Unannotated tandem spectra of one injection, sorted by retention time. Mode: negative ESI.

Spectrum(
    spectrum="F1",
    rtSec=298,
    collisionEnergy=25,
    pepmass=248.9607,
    peaks={
    112.9844: 100
}
)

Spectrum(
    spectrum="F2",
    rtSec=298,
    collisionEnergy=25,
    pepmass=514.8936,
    peaks={
    97.4786: 28,
    118.4117: 11,
    124.4143: 10,
    161.8214: 11,
    174.9554: 100,
    242.9429: 59
}
)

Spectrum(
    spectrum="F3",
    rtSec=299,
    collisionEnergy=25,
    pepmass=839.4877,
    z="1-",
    peaks={
    110.8586: 52,
    139.9225: 58,
    222.7852: 53,
    222.8199: 56,
    224.2558: 52,
    283.7567: 65,
    301.2189: 100,
    353.1632: 65,
    450.4492: 63,
    598.0459: 74,
    607.4595: 60,
    622.5902: 61,
    712.1392: 62
}
)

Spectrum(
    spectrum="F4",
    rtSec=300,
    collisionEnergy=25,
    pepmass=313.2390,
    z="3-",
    peaks={
    75.0066: 67,
    97.4758: 32,
    114.9351: 24,
    244.8961: 38,
    253.4259: 19,
    255.2329: 25,
    279.5252: 22,
    313.2396: 100,
    340.3649: 21,
    581.0407: 79
}
)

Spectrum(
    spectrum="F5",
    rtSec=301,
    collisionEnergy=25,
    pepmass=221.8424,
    peaks={
    159.9321: 9,
    162.8379: 11,
    221.8419: 100
}
)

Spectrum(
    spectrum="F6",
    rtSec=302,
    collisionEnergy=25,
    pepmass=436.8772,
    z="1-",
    peaks={
    92.0111: 65,
    97.4777: 100,
    103.4957: 67,
    110.7225: 73,
    130.6491: 80,
    419.1342: 71
}
)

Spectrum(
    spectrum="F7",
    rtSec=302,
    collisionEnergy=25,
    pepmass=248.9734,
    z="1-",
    peaks={
    112.9844: 1,
    248.9731: 100
}
)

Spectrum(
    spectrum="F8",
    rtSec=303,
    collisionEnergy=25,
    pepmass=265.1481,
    peaks={
    133.9898: 11,
    150.0566: 10,
    163.8160: 9,
    219.8446: 23,
    265.1481: 100
}
)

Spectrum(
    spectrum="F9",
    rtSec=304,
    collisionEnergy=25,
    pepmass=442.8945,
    peaks={
    102.9552: 100,
    112.9839: 46,
    124.0512: 30,
    152.8209: 38,
    199.1757: 28,
    262.2813: 33,
    383.1026: 31,
    400.0542: 33,
    424.2746: 30
}
)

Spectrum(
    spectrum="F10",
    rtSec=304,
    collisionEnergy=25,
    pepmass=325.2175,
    peaks={
    96.6186: 12,
    97.4741: 24,
    97.4806: 35,
    107.3780: 12,
    125.4762: 12,
    325.2178: 100
}
)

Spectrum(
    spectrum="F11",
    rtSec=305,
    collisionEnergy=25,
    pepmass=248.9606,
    peaks={
    112.9844: 100
}
)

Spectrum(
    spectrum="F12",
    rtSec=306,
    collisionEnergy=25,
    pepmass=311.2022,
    peaks={
    146.9598: 10,
    174.9554: 100,
    293.8148: 6
}
)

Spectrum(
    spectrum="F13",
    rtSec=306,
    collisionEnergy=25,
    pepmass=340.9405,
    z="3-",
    peaks={
    85.0996: 24,
    86.6085: 25,
    97.4748: 29,
    97.4803: 36,
    111.7689: 25,
    114.8642: 23,
    115.9195: 25,
    158.9751: 38,
    183.1092: 24,
    202.1933: 24,
    222.8406: 100,
    258.6110: 26,
    268.0746: 23,
    297.2436: 92,
    581.0480: 83
}
)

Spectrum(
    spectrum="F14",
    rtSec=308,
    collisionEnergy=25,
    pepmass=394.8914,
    peaks={
    92.3395: 36,
    97.4785: 71,
    146.9376: 76,
    190.9281: 100,
    194.3126: 36,
    246.9367: 40
}
)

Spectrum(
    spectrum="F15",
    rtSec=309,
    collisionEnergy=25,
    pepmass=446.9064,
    peaks={
    97.4792: 15,
    123.5544: 9,
    139.2303: 11,
    144.1985: 9,
    163.5971: 10,
    174.9556: 100,
    227.6894: 9,
    242.9432: 25
}
)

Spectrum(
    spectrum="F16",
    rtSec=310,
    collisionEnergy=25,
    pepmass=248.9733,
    peaks={
    112.9844: 1,
    248.9731: 100
}
)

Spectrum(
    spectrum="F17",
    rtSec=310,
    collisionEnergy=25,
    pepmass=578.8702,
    peaks={
    94.4414: 38,
    95.7223: 39,
    97.4752: 44,
    97.4808: 49,
    102.9550: 100,
    217.3301: 39,
    473.5833: 41
}
)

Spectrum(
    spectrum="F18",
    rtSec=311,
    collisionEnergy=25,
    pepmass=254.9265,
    peaks={
    78.9571: 9,
    152.8299: 10,
    186.9400: 100
}
)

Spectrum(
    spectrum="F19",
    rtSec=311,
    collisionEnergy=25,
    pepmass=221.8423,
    peaks={
    92.0873: 7,
    97.4779: 13,
    107.1643: 7,
    125.2587: 7,
    157.6758: 7,
    162.8377: 13,
    199.3264: 8,
    221.8421: 100
}
)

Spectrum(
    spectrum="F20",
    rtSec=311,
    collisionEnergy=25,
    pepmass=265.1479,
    peaks={
    188.8858: 11,
    219.8441: 13,
    241.7504: 10,
    265.1485: 100
}
)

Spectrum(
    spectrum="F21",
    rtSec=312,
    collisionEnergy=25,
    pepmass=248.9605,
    peaks={
    112.9844: 100
}
)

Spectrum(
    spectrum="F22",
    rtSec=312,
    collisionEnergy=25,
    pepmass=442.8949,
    peaks={
    102.9550: 100,
    238.9315: 41,
    359.1545: 68,
    427.2147: 66
}
)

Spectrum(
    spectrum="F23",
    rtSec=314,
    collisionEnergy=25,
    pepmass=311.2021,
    peaks={
    146.9610: 10,
    174.9552: 100,
    175.9596: 7,
    302.0846: 7,
    311.1987: 73
}
)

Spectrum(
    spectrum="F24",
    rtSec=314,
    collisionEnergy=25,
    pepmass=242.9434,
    peaks={
    140.8817: 5,
    146.9603: 34,
    174.9553: 100,
    181.1596: 5,
    225.1496: 12
}
)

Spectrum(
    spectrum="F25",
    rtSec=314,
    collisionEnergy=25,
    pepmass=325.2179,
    peaks={
    219.2334: 9,
    239.7272: 9,
    279.8567: 15,
    325.2178: 100
}
)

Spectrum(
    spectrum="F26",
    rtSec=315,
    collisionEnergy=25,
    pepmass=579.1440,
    peaks={
    102.9552: 22,
    112.9836: 24,
    238.9316: 31,
    295.8583: 17,
    377.3627: 17,
    534.1474: 100,
    579.1440: 42
}
)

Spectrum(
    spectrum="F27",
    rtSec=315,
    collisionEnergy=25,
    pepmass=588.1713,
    peaks={
    102.0904: 38,
    338.7515: 42,
    499.1803: 50,
    543.1707: 100
}
)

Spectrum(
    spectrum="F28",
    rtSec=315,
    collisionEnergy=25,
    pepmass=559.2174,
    peaks={
    187.9585: 10,
    252.8300: 11,
    556.1960: 15,
    559.2155: 100
}
)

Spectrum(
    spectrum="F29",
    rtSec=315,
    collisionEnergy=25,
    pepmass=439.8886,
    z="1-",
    peaks={
    90.1624: 100,
    124.4001: 87,
    142.5114: 88,
    327.8412: 95
}
)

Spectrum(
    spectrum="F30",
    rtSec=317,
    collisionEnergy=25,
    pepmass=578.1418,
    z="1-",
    peaks={
    133.9584: 5,
    331.3574: 5,
    390.7172: 5,
    465.0212: 4,
    533.1434: 100,
    578.1428: 29
}
)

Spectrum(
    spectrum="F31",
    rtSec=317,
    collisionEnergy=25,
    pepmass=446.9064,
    peaks={
    97.4754: 22,
    104.2111: 13,
    136.4435: 10,
    174.9553: 100,
    194.5318: 10,
    232.4494: 11,
    242.9435: 36
}
)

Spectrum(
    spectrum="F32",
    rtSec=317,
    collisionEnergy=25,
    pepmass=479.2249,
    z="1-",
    peaks={
    134.1698: 94,
    160.1724: 85,
    174.0531: 79,
    313.7748: 95,
    379.2339: 81,
    395.0683: 87,
    401.4781: 91,
    413.9295: 100
}
)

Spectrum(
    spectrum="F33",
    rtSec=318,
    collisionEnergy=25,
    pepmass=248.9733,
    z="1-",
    peaks={
    112.9844: 1,
    248.9732: 100
}
)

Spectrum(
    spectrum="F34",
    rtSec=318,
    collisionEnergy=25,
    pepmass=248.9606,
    peaks={
    112.9843: 100
}
)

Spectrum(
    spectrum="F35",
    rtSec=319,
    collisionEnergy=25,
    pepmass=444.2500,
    peaks={
    92.9736: 8,
    218.8058: 8,
    320.6572: 9,
    359.1552: 27,
    360.1553: 100,
    428.2170: 64,
    444.2510: 11
}
)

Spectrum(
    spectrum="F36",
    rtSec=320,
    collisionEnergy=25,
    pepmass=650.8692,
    peaks={
    174.9558: 75,
    242.9439: 100,
    244.2433: 28,
    365.3429: 90,
    450.4056: 32,
    590.4138: 43
}
)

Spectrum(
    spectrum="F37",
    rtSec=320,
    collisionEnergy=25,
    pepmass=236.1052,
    peaks={
    87.9235: 23,
    94.0685: 17,
    103.9184: 70,
    104.9273: 19,
    146.9376: 28,
    236.1062: 100
}
)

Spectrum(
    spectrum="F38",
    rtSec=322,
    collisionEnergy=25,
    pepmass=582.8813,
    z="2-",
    peaks={
    82.7249: 26,
    83.5522: 23,
    97.4768: 42,
    99.8437: 23,
    102.6165: 22,
    174.9559: 88,
    242.9435: 100,
    243.6145: 25,
    903.4354: 26,
    917.6426: 31
}
)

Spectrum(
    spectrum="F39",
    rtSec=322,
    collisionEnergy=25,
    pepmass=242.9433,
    peaks={
    88.9258: 4,
    146.9599: 24,
    174.9554: 100,
    225.1502: 8
}
)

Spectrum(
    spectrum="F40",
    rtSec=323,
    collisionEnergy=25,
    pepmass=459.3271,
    peaks={
    139.1749: 7,
    173.9550: 7,
    184.1991: 7,
    254.9194: 10,
    375.1357: 7,
    381.9515: 8,
    459.3271: 100
}
)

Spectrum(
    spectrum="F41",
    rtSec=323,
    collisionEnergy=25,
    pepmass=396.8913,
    peaks={
    90.9315: 40,
    146.9225: 78,
    148.9400: 24,
    192.9286: 100,
    332.3451: 25
}
)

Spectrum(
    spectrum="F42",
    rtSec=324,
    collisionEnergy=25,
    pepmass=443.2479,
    peaks={
    77.9397: 12,
    86.9657: 11,
    102.9549: 41,
    182.0330: 12,
    336.7159: 14,
    359.1534: 100,
    427.2163: 69
}
)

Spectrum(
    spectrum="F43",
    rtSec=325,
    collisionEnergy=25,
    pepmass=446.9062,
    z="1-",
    peaks={
    80.2287: 8,
    83.5232: 8,
    88.3296: 9,
    97.4744: 36,
    97.4816: 34,
    127.7721: 8,
    174.9551: 100,
    242.9435: 33,
    371.2930: 9
}
)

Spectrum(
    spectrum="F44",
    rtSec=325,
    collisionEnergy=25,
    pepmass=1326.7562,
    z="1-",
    peaks={
    114.9752: 77,
    224.1510: 83,
    290.0870: 100,
    472.1285: 100,
    542.7737: 77,
    835.1423: 95,
    1043.6785: 91
}
)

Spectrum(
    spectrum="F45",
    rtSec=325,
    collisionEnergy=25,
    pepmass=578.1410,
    peaks={
    234.7749: 25,
    509.3711: 29,
    533.1423: 100,
    560.6779: 28,
    567.2602: 27,
    578.1404: 40
}
)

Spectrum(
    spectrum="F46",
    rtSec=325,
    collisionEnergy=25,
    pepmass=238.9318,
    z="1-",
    peaks={
    91.8739: 9,
    102.9555: 100,
    112.9836: 14,
    156.0493: 10,
    177.9325: 10,
    195.1389: 16,
    195.1734: 12
}
)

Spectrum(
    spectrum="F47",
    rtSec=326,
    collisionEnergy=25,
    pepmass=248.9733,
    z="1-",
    peaks={
    112.9844: 1,
    248.9732: 100
}
)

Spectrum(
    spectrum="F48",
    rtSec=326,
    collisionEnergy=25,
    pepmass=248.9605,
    peaks={
    112.9844: 100
}
)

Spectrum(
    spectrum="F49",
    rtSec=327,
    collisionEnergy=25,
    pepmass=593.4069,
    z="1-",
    peaks={
    97.4760: 100,
    110.0602: 84,
    156.6460: 93,
    232.9838: 84,
    245.6860: 90
}
)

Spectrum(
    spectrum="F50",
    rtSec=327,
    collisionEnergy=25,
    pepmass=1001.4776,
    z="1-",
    peaks={
    230.8965: 27,
    327.2314: 100,
    581.1377: 57,
    581.2156: 40,
    629.1475: 34,
    865.4921: 35
}
)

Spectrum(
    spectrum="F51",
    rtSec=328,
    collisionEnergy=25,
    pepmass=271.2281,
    peaks={
    141.8320: 12,
    208.2192: 11,
    271.2278: 100
}
)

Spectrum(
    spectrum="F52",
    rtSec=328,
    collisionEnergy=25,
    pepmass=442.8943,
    peaks={
    80.9658: 36,
    102.9551: 100,
    132.1380: 31,
    335.0797: 30,
    390.3224: 33
}
)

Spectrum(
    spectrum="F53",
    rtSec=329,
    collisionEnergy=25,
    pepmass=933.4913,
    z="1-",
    peaks={
    76.8900: 11,
    164.1216: 12,
    283.2442: 40,
    327.2329: 100,
    703.3022: 13,
    865.4984: 52
}
)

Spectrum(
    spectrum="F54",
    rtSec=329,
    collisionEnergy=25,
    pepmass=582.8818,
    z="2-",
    peaks={
    81.7129: 15,
    87.8058: 15,
    88.0598: 14,
    90.1350: 16,
    97.4797: 30,
    103.7494: 17,
    129.2119: 18,
    130.7913: 14,
    159.5824: 15,
    174.9555: 55,
    242.9433: 100,
    310.9335: 33,
    480.5873: 16,
    534.3052: 21
}
)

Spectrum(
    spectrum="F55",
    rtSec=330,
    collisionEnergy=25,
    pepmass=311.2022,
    peaks={
    146.9606: 13,
    149.0965: 16,
    174.9553: 94,
    251.0591: 6,
    305.8598: 6,
    311.1996: 100
}
)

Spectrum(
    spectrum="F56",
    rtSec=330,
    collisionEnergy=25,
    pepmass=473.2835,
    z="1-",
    peaks={
    138.0405: 6,
    169.2054: 6,
    380.0419: 7,
    459.9998: 7,
    473.2823: 100
}
)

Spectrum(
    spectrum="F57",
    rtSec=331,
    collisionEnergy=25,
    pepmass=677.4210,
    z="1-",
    peaks={
    114.0372: 20,
    229.1339: 34,
    255.1146: 100,
    290.6816: 17,
    347.3994: 16,
    454.3558: 19,
    599.4422: 29
}
)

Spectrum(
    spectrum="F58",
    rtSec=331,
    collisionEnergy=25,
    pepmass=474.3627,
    peaks={
    199.0723: 5,
    338.8810: 8,
    342.7454: 6,
    419.6507: 6,
    474.3625: 100
}
)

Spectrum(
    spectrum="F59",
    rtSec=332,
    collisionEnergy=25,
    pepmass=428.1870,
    peaks={
    99.9242: 95,
    115.9193: 51,
    158.0399: 38,
    291.8838: 67,
    383.1882: 100,
    419.2466: 39
}
)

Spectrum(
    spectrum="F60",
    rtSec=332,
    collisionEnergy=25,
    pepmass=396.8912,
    peaks={
    90.9315: 39,
    102.9322: 25,
    104.0691: 16,
    112.8716: 17,
    129.9616: 18,
    146.9225: 77,
    192.9284: 100,
    192.9430: 15,
    224.2090: 18
}
)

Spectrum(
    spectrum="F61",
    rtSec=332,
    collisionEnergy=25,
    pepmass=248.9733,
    peaks={
    112.9844: 2,
    248.9732: 100
}
)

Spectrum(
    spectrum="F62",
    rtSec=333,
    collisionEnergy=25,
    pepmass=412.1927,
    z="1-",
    peaks={
    80.8851: 8,
    99.9243: 12,
    115.9193: 24,
    116.9271: 34,
    137.9838: 9,
    201.9564: 9,
    241.0244: 10,
    283.2664: 14,
    366.1856: 14,
    368.2002: 25,
    383.1856: 11,
    386.2133: 100,
    412.1917: 14
}
)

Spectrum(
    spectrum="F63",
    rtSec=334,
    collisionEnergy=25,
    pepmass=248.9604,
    peaks={
    112.9844: 100
}
)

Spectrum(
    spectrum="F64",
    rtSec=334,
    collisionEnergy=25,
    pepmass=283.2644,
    peaks={
    107.0483: 6,
    283.2643: 100
}
)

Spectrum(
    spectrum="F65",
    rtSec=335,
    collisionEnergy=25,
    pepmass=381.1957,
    peaks={
    110.8598: 5,
    114.9327: 22,
    135.1282: 6,
    137.1102: 6,
    163.1118: 6,
    178.1079: 6,
    244.8971: 5,
    346.3204: 5,
    381.1953: 100
}
)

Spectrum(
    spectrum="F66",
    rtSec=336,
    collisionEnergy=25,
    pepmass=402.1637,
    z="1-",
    peaks={
    99.9238: 7,
    99.9809: 2,
    112.9844: 2,
    115.9194: 3,
    118.8989: 14,
    129.9751: 4,
    135.9019: 6,
    224.7532: 2,
    366.1867: 35,
    402.1637: 100
}
)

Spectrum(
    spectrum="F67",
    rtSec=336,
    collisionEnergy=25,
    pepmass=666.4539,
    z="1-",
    peaks={
    99.9244: 3,
    116.9274: 9,
    147.1865: 3,
    278.2528: 3,
    383.1897: 100,
    415.4720: 3,
    517.3447: 3,
    538.0430: 3,
    575.4846: 3,
    629.2980: 3
}
)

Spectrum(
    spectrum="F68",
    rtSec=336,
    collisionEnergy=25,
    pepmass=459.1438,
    peaks={
    160.8925: 4,
    174.9560: 13,
    188.0853: 4,
    254.9227: 16,
    344.8929: 5,
    427.1548: 100
}
)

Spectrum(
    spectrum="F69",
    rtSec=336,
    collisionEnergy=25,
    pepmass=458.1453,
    peaks={
    77.9778: 5,
    159.8931: 8,
    174.9555: 7,
    221.0911: 5,
    426.1558: 100
}
)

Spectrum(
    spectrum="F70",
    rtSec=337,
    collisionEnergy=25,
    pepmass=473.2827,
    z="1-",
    peaks={
    77.3172: 3,
    97.4787: 5,
    152.4598: 3,
    209.6118: 3,
    282.7509: 3,
    295.6612: 3,
    309.4331: 3,
    473.2825: 100
}
)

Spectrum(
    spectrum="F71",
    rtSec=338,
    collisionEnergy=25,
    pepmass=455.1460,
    peaks={
    136.8938: 10,
    167.0212: 9,
    174.9560: 13,
    182.8986: 13,
    423.1555: 100
}
)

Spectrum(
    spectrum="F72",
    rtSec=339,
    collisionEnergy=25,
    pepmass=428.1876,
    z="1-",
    peaks={
    82.1023: 18,
    99.9245: 100,
    100.9320: 23,
    115.9193: 100,
    118.0616: 19,
    121.9364: 18,
    144.9232: 45,
    247.8930: 31,
    291.8862: 24,
    321.9638: 18,
    322.8329: 20,
    383.1900: 96
}
)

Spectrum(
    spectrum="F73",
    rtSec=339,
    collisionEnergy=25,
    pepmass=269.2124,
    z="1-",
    peaks={
    145.7883: 8,
    269.2119: 100
}
)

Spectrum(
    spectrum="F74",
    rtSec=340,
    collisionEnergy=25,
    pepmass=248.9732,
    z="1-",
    peaks={
    112.9844: 2,
    248.9732: 100
}
)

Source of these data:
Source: Homo sapiens
MS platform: Thermo Q Exactive Orbitrap
Study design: Targeted lipidomics of RCC4 clear cell renal carcinoma cells comparing STBD1 knockdown with control shRNA cells. The study asks how STBD1 affects lipid composition and lipid droplet metabolism. Runs were acquired in positive and negative ion mode, with pooled QC runs.
Run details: strain: RCC4; method: negative ion mode; material: renal cancer cells; extract: methanol-chloroform lipid extraction; genotype: STBD1 knockdown (shSTBD1); medium: DMEM with 10% fetal bovine serum
Title: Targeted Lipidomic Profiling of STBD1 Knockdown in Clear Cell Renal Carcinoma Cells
